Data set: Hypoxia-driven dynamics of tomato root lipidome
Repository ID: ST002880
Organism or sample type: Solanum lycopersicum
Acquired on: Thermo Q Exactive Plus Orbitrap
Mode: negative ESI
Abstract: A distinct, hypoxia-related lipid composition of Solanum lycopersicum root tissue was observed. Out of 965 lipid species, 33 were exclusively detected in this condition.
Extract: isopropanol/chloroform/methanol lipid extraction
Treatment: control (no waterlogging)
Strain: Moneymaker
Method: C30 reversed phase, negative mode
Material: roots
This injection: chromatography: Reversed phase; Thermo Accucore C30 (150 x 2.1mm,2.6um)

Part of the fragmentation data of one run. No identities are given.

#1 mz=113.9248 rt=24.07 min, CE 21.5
57.033	2
59.048	5
68.994	100
69.998	89
87.082	2
97.930	9
113.925	76

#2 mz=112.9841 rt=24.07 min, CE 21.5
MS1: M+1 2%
68.994	100
69.246	4
112.984	10

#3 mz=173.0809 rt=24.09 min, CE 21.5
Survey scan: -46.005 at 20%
70.978	27
99.924	8
111.080	65
115.919	6
116.927	13
129.878	12
129.935	7
155.023	6
173.081	100

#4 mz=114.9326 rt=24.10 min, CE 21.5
51.977	2
56.073	2
68.994	41
69.894	28
97.930	9
99.924	62
114.933	100

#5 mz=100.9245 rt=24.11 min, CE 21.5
88.055	2
100.924	100

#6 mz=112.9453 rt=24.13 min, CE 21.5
68.994	100

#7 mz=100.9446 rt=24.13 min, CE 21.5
68.090	4
100.944	100

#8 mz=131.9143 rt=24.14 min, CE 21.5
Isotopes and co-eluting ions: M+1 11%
70.882	2
70.888	7
99.924	12
100.932	5
115.919	100

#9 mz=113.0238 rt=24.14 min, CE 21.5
68.994	100

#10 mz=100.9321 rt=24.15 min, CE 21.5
63.044	1
100.932	100

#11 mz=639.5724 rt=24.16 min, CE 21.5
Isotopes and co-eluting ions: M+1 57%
71.065	5
71.623	2
97.263	5
97.270	4
183.415	2
212.418	3
219.407	6
595.583	6
639.571	100

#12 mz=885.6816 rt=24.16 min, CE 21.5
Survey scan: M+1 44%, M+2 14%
95.889	100
108.008	81
228.290	85
341.116	77
